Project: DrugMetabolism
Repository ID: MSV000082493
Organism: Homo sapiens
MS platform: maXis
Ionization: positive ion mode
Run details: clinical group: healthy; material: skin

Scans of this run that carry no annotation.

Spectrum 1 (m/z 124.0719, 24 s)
strong (>30%): 124.0727
weak (<5%): 84.9574

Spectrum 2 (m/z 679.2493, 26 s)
strong (>30%): 337.0988 365.1363
medium (5-30%): 187.0616 337.1475 338.1044 366.1412 378.0357 382.0885 387.9258 411.0818 431.9854 480.9724 485.9747 493.1015 500.9935 519.9923 530.1093 553.5873
weak (<5%): 201.0071 245.0465 299.0746 386.0692 400.1326 401.0281 446.1141 466.0086 472.9521 485.1318 505.0837 534.1369 563.1364 660.1414

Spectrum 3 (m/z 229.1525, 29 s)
strong (>30%): 184.0642 229.1536
medium (5-30%): 111.0761 129.0177 140.0748 159.9716 166.0477 170.0782 174.0500 186.0543 186.9715 199.2403 201.0028 204.7941 204.9987 210.1658 212.0887 215.0240

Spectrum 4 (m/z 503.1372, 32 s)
strong (>30%): 503.1375
medium (5-30%): 189.0137 212.0929 258.1067 285.0197 305.0478 335.0391 337.0998 341.0853 412.9975
weak (<5%): 130.9607 144.1396 157.0472 161.0490 189.0720 209.0469 233.0764 245.9841 257.0585 270.2975 273.0629 287.0493 299.0832 310.0320 326.0903 336.9547 338.1072 342.0852 358.9958 360.1259 383.0909 385.7073 387.0166 391.0824 439.1820 482.1860

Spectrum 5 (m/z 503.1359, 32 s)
strong (>30%): 503.1380
medium (5-30%): 189.0111 221.0754 271.0512 289.0594 341.0798
weak (<5%): 157.0576 161.0138 212.9833 219.0571 220.9883 243.0786 261.1022 273.0578 274.9025 278.0358 286.9500 286.9886 289.0192 306.0562 315.2341 323.9407 337.1076 340.0760 342.0924 343.0666 374.0631 376.2592 383.1309 385.1217 388.0526 389.1057 402.9809 445.1170 500.1252 501.1082

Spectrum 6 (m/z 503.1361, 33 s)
strong (>30%): 503.1416
medium (5-30%): 139.0705 143.0793 149.0609 163.0777 189.0220 203.0967 215.0497 229.1055 234.0536 248.8219 258.0702 263.0362 269.1156 287.1093 290.0629 322.0061 325.0844 335.0007 337.0880 337.1161 339.1005 341.0835 371.0498 385.0373 385.0735 388.0858 412.0089 413.1068 424.0845 491.0197
weak (<5%): 235.0198 316.0266 340.0734 347.0187 365.0699

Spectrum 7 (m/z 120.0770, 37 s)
strong (>30%): 120.0780
medium (5-30%): 96.9862 105.0157
weak (<5%): 93.0690

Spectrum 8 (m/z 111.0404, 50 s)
strong (>30%): 111.0395
medium (5-30%): 87.9984 93.0147 96.0041 99.0138
weak (<5%): 86.9992

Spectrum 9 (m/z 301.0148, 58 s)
strong (>30%): 221.0574
medium (5-30%): 157.0785 185.0797 186.0890 204.0399 222.0593 223.0527 301.0151
weak (<5%): 105.0303 107.0544 158.0746 159.0553 168.0498 169.0657 170.0674 182.1258 183.0666 187.0919 198.9357 202.0665 204.0076 205.0314 215.0780 219.0400 224.0432 228.0134 229.0808 231.0312 241.0956 243.9513 246.9521 266.9812 268.8877 282.0676 285.0679 299.1508

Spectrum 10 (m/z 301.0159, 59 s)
strong (>30%): 186.0885 221.0589
medium (5-30%): 157.0814 185.0826 222.0614 223.0228 223.0540 301.0146
weak (<5%): 149.0451 174.0191 176.0491 181.0813 182.9996 183.0657 187.0320 187.0913 203.0533 205.0585 206.9519 219.0445 222.0369 224.0490 233.0671 238.9290 239.1259 257.2310 265.0723 268.0835 271.0212 282.1268 283.0870

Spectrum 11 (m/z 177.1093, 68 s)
strong (>30%): 141.0904
medium (5-30%): 95.0125 95.0790 97.0614 149.0185 158.0060 159.0965
weak (<5%): 143.9528

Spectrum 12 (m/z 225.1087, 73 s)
strong (>30%): 225.1084
medium (5-30%): 107.0733 136.9233 145.0460 150.0881 154.9353 155.9732 167.9722 171.0175 182.9366 208.0927 210.1326 214.9292

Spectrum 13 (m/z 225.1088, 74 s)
strong (>30%): 225.1077
medium (5-30%): 108.9545 109.1022 139.0721 143.9938 154.9388 159.9659 163.1185 189.1150 210.9767 213.9822
weak (<5%): 171.0069

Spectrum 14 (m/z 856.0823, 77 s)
strong (>30%): 233.0764 235.0557 644.0095
medium (5-30%): 236.0606 255.1297 353.1012 445.5309 504.8549 566.8287 567.4943 604.3461 618.9017 646.9792 648.6998 687.8384 715.8381 742.5420 750.9606 751.8690
weak (<5%): 237.0571 241.1044 344.9267 472.0528 552.0060 644.0951 644.9874 676.9681 713.9637 738.0103

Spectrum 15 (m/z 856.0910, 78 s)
strong (>30%): 233.0807 235.0553 644.0081
medium (5-30%): 195.0630 199.1129 233.0573 234.0760 236.0575 239.0795 254.0668 365.1312 379.9985 404.8556 460.9622 486.9433 495.1017 495.5255 495.5630 501.5195 545.5338 546.8038 566.9199 569.5941 582.1265 593.4392 635.8128 636.9724 645.0145 662.4501 667.2477 676.9156 684.7844 746.3602 764.1044 810.5477 834.8218

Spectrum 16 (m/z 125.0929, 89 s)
strong (>30%): 107.0807 125.0904
medium (5-30%): 81.0664 82.8711 83.0462 84.9562 105.0685 107.0590

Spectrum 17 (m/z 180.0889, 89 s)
strong (>30%): 171.0826 180.0881
medium (5-30%): 92.0088 97.0898 125.0930 143.0944 153.0779 156.9789 157.0352 159.0830 161.0582 167.0859 177.0576
weak (<5%): 143.1115

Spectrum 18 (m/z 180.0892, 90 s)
strong (>30%): 171.0842 180.0899
medium (5-30%): 143.1012 162.0869
weak (<5%): 97.0950 107.0377 127.0516 153.0740 155.9297 159.0278 163.0235 164.0764 169.0891 171.8340 172.0740 173.9502 176.9649 177.9032

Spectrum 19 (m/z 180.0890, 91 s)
strong (>30%): 171.0845 180.0889
medium (5-30%): 125.0929 143.1017
weak (<5%): 83.0426 84.9517 94.0652 97.0970 105.0244 139.9607 144.0565 145.0128 147.0155 155.0338 157.9738 161.0555 162.0553 162.0760 165.9781 168.0909 170.0718 173.0490

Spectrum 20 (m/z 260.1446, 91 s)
strong (>30%): 171.0845 180.0889
medium (5-30%): 125.0925 143.1031 144.0593 199.0713 201.0178 213.9677 217.0699 243.0363
weak (<5%): 97.0961 148.9491 150.9687 173.0788 177.0002 179.0461 181.0931 188.9822 201.9921 215.0360 227.0790

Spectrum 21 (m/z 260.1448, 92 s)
strong (>30%): 180.0883
medium (5-30%): 125.0937 143.1054 171.0845 180.1153 217.0746
weak (<5%): 85.0604 107.0739 115.9503 125.0652 151.9606 153.0806 155.0361 157.9635 162.9657 170.9651 171.9766 172.9500 173.8224 177.1010 181.0483 181.0851 182.0887 188.9061 199.0647 202.9967 206.9162 216.0450 219.0185 224.0080 226.0701 230.0431 241.0329 243.0270 243.1385

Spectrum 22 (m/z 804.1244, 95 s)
strong (>30%): 183.0968
medium (5-30%): 184.1021 644.0128
weak (<5%): 115.0297 167.0662 338.1257 393.1247 459.0157 465.5636 474.4635 490.9801 504.7692 509.1034 531.0341 553.0474 572.8474 573.0126 580.9893 596.6186 617.0421 619.0851 622.0260 622.0699 623.4285 626.5686 627.0189 634.8154 645.0267 687.1523 691.0997 705.9890 717.9559 740.9240

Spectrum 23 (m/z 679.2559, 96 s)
strong (>30%): 337.1030 365.1369 366.1372
medium (5-30%): 297.1338 300.8908 338.1163 367.1333 369.4578 378.9619 405.4570 427.0453 438.4935 481.0319 558.0056 567.0327 586.5084
weak (<5%): 298.0217 364.9159 366.4122 371.1109 397.0981 465.0151 477.0779 525.1057 542.0536 555.9836 614.9258 623.0341 666.9661 675.1115

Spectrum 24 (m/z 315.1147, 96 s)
strong (>30%): 149.0581
medium (5-30%): 105.0294 150.0587
weak (<5%): 95.0413 142.9959 144.0600 183.1005 205.0385 208.1006 220.1363 235.0206 256.0493 261.0210 266.9140 280.1217 281.0688 290.0974 291.8874

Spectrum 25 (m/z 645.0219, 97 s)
strong (>30%): 248.9490 273.0826 289.0899 329.9684 337.1123 344.0756 357.1023 372.1418 388.9367 392.9020 451.0070 464.1008 474.5493 504.8651 517.0205 521.1511 526.9180 547.9705 596.8218 642.1014 645.0153

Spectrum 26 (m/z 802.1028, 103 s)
strong (>30%): 181.0810 183.0970
medium (5-30%): 182.0849 184.8811 185.0582 185.1004 237.1191 318.9481 330.0401 337.1003 407.0579 423.9031 480.9009 522.9833 606.5375 608.8703 616.0042 644.0100 645.0394 645.9799 668.5585 684.6850 690.0146 701.9698 704.7635 705.9772 707.0216 710.0176 736.8353 741.9230

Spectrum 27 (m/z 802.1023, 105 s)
strong (>30%): 181.0825 644.0128
medium (5-30%): 182.0930 183.1021 184.0994 253.1084 383.0944 415.0287 484.9292 529.0349 563.9724 569.8346 578.0328 622.0154 639.0880 641.0934 645.0065 705.9293 706.0046 729.9548
weak (<5%): 284.8778 405.0165 428.8057 439.8641 465.1947 470.9818 475.9921 484.9105 504.9967 541.9554 542.9449 615.0111 626.0358 642.8703 670.1882

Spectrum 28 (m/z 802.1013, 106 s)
strong (>30%): 181.0820
medium (5-30%): 181.0278 182.0828 183.1017 474.7517 617.7148 621.0843 634.9016 639.0268 644.0097 646.9477 695.5086
weak (<5%): 149.0575 163.0274 211.0888 233.0723 239.9882 301.9454 316.9894 354.0864 385.1095 391.0864 420.8060 457.1980 457.9492 458.0405 476.9148 477.9104 524.8818 562.8890 623.9505 635.9895 646.0106 649.9548 676.9574 706.1444

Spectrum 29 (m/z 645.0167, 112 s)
strong (>30%): 149.0541 157.0432 257.0708 298.9550 303.0851 310.9760 336.0431 337.1037 337.2903 338.1066 340.0334 383.0064 408.1615 428.9592 448.9609 452.5241 470.0585 483.1219 504.4972 522.0164 555.8699 558.8051 560.0649 560.9579 584.0813 622.0223 627.1688 629.1329

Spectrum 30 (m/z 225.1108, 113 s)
strong (>30%): 225.1078
medium (5-30%): 83.0055 153.9562 159.9488 161.9910 173.0529 177.0479 203.0557
weak (<5%): 145.0102

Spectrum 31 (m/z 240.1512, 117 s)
strong (>30%): 89.0550 133.0811
medium (5-30%): 90.0547 105.0312 136.1062 140.0456 151.0917 155.0667 162.0985 163.0339 163.0701 177.1080 185.9866 195.1293 196.1243 215.9249 223.1345 223.1553 225.0721 237.0670 240.1486
weak (<5%): 125.0503 178.0982

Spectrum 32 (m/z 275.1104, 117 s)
strong (>30%): 275.1104
medium (5-30%): 125.0520 165.0199 183.9868 241.0384 259.1166
weak (<5%): 154.9307

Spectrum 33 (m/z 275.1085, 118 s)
strong (>30%): 275.1103
medium (5-30%): 173.0824 177.0981 204.0005 217.0974 255.0569 259.1119
weak (<5%): 106.0303 143.0608 179.0818 216.0095 216.1280 228.1202 232.0071 232.0554 256.1554 259.0555

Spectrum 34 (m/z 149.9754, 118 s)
strong (>30%): 149.9763
medium (5-30%): 95.0405 105.0307 106.0343 130.0427

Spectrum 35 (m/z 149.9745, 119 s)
strong (>30%): 105.0309 149.9729
medium (5-30%): 106.0307 133.0633

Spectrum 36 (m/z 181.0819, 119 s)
strong (>30%): 181.0821
medium (5-30%): 137.0565 157.9707 159.9678 167.0601
weak (<5%): 99.0374 111.9662 116.0743 123.0359 126.9673 133.0515 136.0521 139.0719 141.9551 144.0251 146.9855 160.0526 165.0861 170.9597 171.0268 177.9520

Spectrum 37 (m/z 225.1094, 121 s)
strong (>30%): 225.1094
medium (5-30%): 99.0752 139.1065 158.0613 163.0258 192.0359 209.1546 215.0604
weak (<5%): 81.0281 152.0795 165.0548 184.9535 206.0928

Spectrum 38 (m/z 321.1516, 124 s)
strong (>30%): 303.1392 304.1428 321.1509
medium (5-30%): 103.0325 115.0771 177.0431 181.0938 185.0447 189.0586 208.0582 208.9544 222.0796 236.1274 244.1458 251.0066 254.1137 261.0604 263.0676 272.8782 280.1457 284.0598 296.7010 299.9021 301.0559 303.1042 305.0750

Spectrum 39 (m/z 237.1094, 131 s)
strong (>30%): 237.1084
medium (5-30%): 170.9056 187.0276 191.1067 210.1101
weak (<5%): 135.1139 164.0743 212.9857 227.0374

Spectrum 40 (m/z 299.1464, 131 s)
strong (>30%): 133.0833 283.1753 299.1428
medium (5-30%): 89.0544 134.0871 177.1092 195.0956 195.1344 239.1394 284.1818 297.1323 297.1677
weak (<5%): 88.8609 88.8754 99.0376 121.0865 125.0560 129.0506 147.9753 167.0644 186.0711 193.1076 194.0998 198.9237 215.0930 221.1431 222.1075 223.0974 243.0126 247.0907 251.1434 252.0558 265.1611 267.1498 281.1194 283.1285
